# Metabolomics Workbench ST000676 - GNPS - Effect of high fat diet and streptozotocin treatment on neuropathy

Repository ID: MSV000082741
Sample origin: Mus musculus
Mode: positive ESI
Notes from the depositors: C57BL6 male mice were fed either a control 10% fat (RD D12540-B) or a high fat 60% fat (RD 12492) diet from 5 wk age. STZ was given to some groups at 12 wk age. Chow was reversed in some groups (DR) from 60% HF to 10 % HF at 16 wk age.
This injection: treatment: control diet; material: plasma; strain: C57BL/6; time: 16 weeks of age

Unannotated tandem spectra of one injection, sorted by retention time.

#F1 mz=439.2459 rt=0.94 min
111.0450 7,
119.0859 100,
133.0643 16,
261.1135 46,
305.1700 10,
439.2448 75

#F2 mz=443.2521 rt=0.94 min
59.0637 25,
119.0861 9,
135.0804 1,
147.1159 5,
263.1203 1,
264.1417 1,
360.9571 2,
398.1909 3,
398.2119 3,
443.2535 100

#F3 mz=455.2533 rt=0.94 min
59.0631 37,
455.2510 100

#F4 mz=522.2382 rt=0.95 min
337.0227 9,
393.0860 39,
449.1490 100,
505.2188 18,
522.2362 30

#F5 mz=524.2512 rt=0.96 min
331.1292 12,
377.0898 5,
387.1912 8,
395.1008 22,
433.1519 8,
451.1640 100,
507.2235 11,
524.2562 20

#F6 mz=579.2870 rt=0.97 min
123.0900 7,
301.1405 100,
475.1468 4

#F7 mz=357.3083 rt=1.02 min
59.0627 100,
129.0672 6,
130.0703 6,
227.0471 23,
228.0487 27,
256.9633 23,
274.9707 6,
283.1058 9,
284.1122 46,
322.2466 14,
340.1721 86,
341.0910 22,
357.3119 94

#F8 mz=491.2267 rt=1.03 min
59.0620 14,
120.0885 2,
146.9845 2,
355.2549 2,
365.0270 1,
388.1879 3,
429.1474 1,
431.2135 8,
432.1819 1,
432.2077 2,
432.2329 7,
455.3532 1,
456.2446 5,
456.3280 2,
473.2746 3,
473.3529 2,
474.2853 3,
491.2275 100

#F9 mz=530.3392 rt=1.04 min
74.1001 5,
88.1134 4,
104.1061 2,
116.1084 1,
119.0820 2,
133.0908 1,
184.0746 8,
279.1666 1,
327.1874 1,
327.2150 1,
439.2540 1,
471.1813 2,
473.1538 3,
474.1550 16,
512.3123 4,
512.3336 1,
513.4124 1,
530.3326 100

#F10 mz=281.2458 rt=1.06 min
121.0275 5,
135.0796 6,
149.0230 56,
150.0263 75,
151.0276 100,
205.0839 5,
206.0910 7,
207.0909 15,
245.2290 5,
263.2368 8,
281.2469 19

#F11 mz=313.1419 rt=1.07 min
91.0556 68,
149.0230 100,
170.0799 4,
205.0844 38,
215.1456 7,
229.1522 4,
239.0658 8,
295.2643 5,
313.1408 92

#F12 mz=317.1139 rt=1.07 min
246.2291 4,
254.2562 3,
264.2374 3,
281.2482 3,
282.2504 44,
299.2636 3,
300.2607 24,
317.1155 100

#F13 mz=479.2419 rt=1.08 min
417.8260 1,
419.1819 36,
435.2611 3,
479.2372 100

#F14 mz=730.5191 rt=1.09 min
274.2742 100,
730.5261 26

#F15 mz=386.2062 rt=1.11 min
88.1147 9,
119.0861 9,
133.0632 6,
145.0992 6,
159.0803 12,
159.1143 7,
173.0956 5,
173.1339 12,
183.1174 7,
187.1135 7,
201.1277 14,
215.1436 35,
219.1357 20,
235.1336 5,
313.1201 100,
327.2452 5,
369.1952 55,
386.2088 65

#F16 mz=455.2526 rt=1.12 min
59.0635 36,
455.2523 100

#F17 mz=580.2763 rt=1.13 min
104.1075 3,
184.0717 10,
185.0769 2,
186.0801 2,
301.1384 4,
302.1417 5,
477.1908 2,
521.2062 20,
521.3427 8,
522.3474 36,
568.3379 2,
580.2776 100

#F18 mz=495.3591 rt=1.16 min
104.1077 20,
105.1110 6,
124.9997 5,
184.0728 100,
185.0764 33,
312.2602 6,
477.3150 46

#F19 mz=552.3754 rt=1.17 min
184.0722 14,
476.3111 6,
494.3236 100,
552.3749 16

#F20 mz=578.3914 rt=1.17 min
184.0729 34,
502.3289 4,
520.3386 100,
578.3906 19

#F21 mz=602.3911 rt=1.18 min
184.0731 21,
526.3276 5,
544.3379 100,
602.3909 17

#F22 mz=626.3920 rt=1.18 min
184.0729 14,
550.3260 6,
568.3368 100,
626.3907 14

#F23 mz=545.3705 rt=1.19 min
104.1078 13,
125.0001 6,
184.0731 100,
185.0762 37,
527.3317 46,
543.6049 5

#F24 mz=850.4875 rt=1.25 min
104.1091 5,
483.2428 6,
507.2503 10,
531.2455 24,
542.3136 27,
542.3478 6,
543.3240 14,
544.3389 4,
566.3207 49,
567.3241 23,
568.3404 14,
590.3184 100,
591.3214 44,
850.4807 73

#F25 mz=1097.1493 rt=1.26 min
483.2474 5,
520.3391 18,
542.3206 31,
544.3385 17,
558.2904 6,
566.3180 25,
568.3358 12,
569.3417 5,
582.2961 8,
590.3195 19,
1039.6703 100,
1061.6439 14,
1083.6034 5,
1085.6449 45,
1086.6715 4,
1088.6920 6

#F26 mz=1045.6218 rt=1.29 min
520.3378 100,
544.3379 36,
568.3358 5,
1045.6230 79

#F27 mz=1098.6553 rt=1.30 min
520.3406 4,
542.3193 5,
544.3375 6,
566.3188 4,
567.3167 2,
568.3393 4,
590.3197 3,
1039.6626 3,
1039.6962 2,
1040.6747 18,
1061.6438 3,
1062.6512 3,
1063.6699 8,
1085.6527 9,
1086.6454 5,
1087.6626 18,
1088.6649 4,
1098.6497 100

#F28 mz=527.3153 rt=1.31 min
355.2822 5,
385.2710 13,
386.2772 100,
509.2843 35

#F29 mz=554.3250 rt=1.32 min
104.1089 8,
184.0721 6,
194.0595 6,
385.2769 8,
413.2685 55,
479.1848 7,
483.2477 30,
496.3358 7,
503.1869 12,
507.2476 31,
536.3137 9,
542.3187 100,
543.3224 8,
544.3398 11

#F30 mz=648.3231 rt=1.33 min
485.2009 24,
507.2471 35,
520.3355 6,
566.3190 100,
588.3037 19,
648.3226 89

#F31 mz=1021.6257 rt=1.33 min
520.3386 100,
544.3381 18,
1021.6232 62

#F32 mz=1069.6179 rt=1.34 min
544.3378 100,
568.3382 30,
1069.6252 91

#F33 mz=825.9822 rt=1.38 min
104.1064 6,
483.2449 18,
507.2487 20,
531.2383 4,
542.3196 76,
543.3210 6,
544.3302 12,
566.3183 100,
567.3181 9,
568.3306 7,
590.3192 22,
825.9800 69

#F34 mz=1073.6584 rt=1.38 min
483.2502 4,
520.3394 50,
542.3198 59,
543.3200 9,
544.3348 22,
545.3387 5,
547.3525 6,
548.2738 11,
558.2970 6,
566.3201 22,
1015.6631 24,
1061.6449 100,
1062.6531 17,
1063.6552 7

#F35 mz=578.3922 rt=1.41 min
184.0730 11,
502.3277 8,
520.3376 100,
578.3903 14

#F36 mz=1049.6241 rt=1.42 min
496.3391 2,
518.3251 3,
520.3387 17,
521.3441 3,
522.3409 1,
523.3448 1,
524.2712 3,
530.3228 3,
542.3207 12,
543.3287 2,
544.3370 2,
546.3541 2,
547.3557 3,
548.2796 5,
548.3619 1,
558.2939 2,
1037.6509 12,
1049.6390 100

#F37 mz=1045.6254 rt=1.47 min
518.3217 2,
520.3347 29,
526.3466 2,
542.3152 5,
543.3246 5,
544.3323 41,
568.3353 16,
1045.6277 100

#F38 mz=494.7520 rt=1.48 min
86.0956 5,
104.1095 21,
124.9982 5,
166.0631 6,
184.0728 100,
185.0732 5,
258.1108 4,
267.1625 10,
453.1504 14,
453.1706 4,
454.1605 26,
476.3053 26,
476.3247 15,
477.3431 5

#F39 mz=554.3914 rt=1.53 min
184.0734 18,
478.3286 8,
496.3380 100,
554.3911 15

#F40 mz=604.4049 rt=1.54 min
184.0722 11,
528.3455 5,
546.3531 100,
604.4019 18

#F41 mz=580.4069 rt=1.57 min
184.0729 39,
522.3544 100,
580.4053 15

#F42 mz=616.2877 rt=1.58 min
453.1830 7,
459.2521 15,
475.2253 13,
498.1505 10,
513.1940 12,
518.3198 55,
534.2934 94,
556.2650 4,
557.1610 55,
616.2956 100

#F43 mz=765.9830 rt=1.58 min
459.2450 22,
518.3216 100,
519.3261 9,
765.9836 29

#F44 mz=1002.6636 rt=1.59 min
496.3364 25,
518.3182 15,
991.6722 95,
992.6671 22,
1002.6533 100

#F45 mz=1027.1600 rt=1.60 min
459.2477 4,
496.3370 12,
518.3198 39,
519.3228 11,
544.3326 9,
545.3371 3,
991.6708 25,
1013.6509 73,
1014.6566 43,
1015.6465 3,
1027.1583 100

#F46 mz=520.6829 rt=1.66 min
86.0977 4,
104.1072 26,
125.0005 4,
184.0729 100,
459.2444 11,
460.2512 17,
461.2523 81,
485.2611 6,
496.3382 18,
497.3429 5,
502.3279 32,
518.3188 25

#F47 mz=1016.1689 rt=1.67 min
459.2473 2,
496.3358 14,
497.3405 6,
518.3199 9,
519.3237 6,
520.3252 4,
521.3292 2,
522.3534 5,
523.3628 1,
544.3337 3,
991.6642 30,
992.6675 29,
993.6769 3,
1013.6521 30,
1014.6498 33,
1016.1653 100

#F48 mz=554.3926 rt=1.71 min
184.0728 11,
478.3270 8,
496.3386 100,
554.3922 14

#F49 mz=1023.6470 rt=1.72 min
496.3384 100,
502.3493 11,
518.3228 5,
522.3575 17,
528.3665 10,
544.3346 13,
775.9911 4,
991.6774 9,
1017.7059 5

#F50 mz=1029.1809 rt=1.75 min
184.0725 1,
475.2334 1,
496.3414 6,
497.3368 2,
518.3161 3,
522.3527 11,
523.3576 4,
534.2922 5,
544.3356 5,
991.6508 3,
991.7004 1,
992.6682 5,
1013.6609 5,
1014.6411 6,
1017.6882 21,
1018.6946 20,
1025.8716 2,
1029.1676 100

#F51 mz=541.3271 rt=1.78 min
104.1075 6,
184.0744 2,
240.0972 1,
321.2099 2,
339.2867 2,
372.1771 1,
441.2073 1,
445.2057 1,
457.2068 4,
501.2274 1,
502.7754 1,
504.2825 2,
504.3442 11,
505.3639 1,
511.7923 4,
522.3588 1,
539.6129 1,
541.3290 100

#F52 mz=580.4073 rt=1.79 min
184.0734 12,
504.3457 9,
522.3552 100,
580.4092 14

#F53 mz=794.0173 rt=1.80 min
485.2618 15,
504.3440 4,
522.3549 69,
544.3373 100,
545.3423 6,
794.0164 13

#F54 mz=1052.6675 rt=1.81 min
485.2588 2,
518.3195 8,
522.3549 12,
523.3580 8,
544.3384 31,
545.3423 2,
560.3091 3,
562.3093 3,
1039.5981 3,
1039.6654 38,
1040.6317 2,
1040.6719 2,
1040.7100 2,
1043.7173 4,
1044.7262 3,
1052.6768 100

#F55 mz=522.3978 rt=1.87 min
86.0980 6,
104.1078 23,
125.0005 10,
166.0635 5,
184.0735 68,
258.1109 9,
339.2901 17,
445.2710 8,
504.3446 100,
520.6951 11

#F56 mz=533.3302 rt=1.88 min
104.1077 9,
146.9824 10,
184.0734 5,
328.2923 11,
473.2636 16,
474.2669 100,
485.2661 10,
504.3430 5,
522.3539 34

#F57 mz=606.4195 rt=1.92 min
184.0732 20,
530.3607 6,
548.3704 100

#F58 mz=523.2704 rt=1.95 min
104.1073 23,
105.1104 5,
125.0004 4,
184.0732 100,
185.0764 26,
340.2881 4,
505.3462 56,
521.6960 4,
523.2644 16

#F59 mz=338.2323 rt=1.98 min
59.0629 100,
60.0662 17,
60.0835 24,
101.0558 5,
254.1863 7,
256.2732 5,
256.9537 6,
278.9593 5,
280.0903 5,
320.2061 16

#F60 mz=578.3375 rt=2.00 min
88.1126 26,
184.0725 3,
229.0014 1,
393.0884 2,
435.1706 6,
449.1519 3,
457.2037 1,
491.2270 2,
518.3062 1,
519.3093 4,
520.3379 26,
548.2997 1,
561.2679 2,
578.3348 100
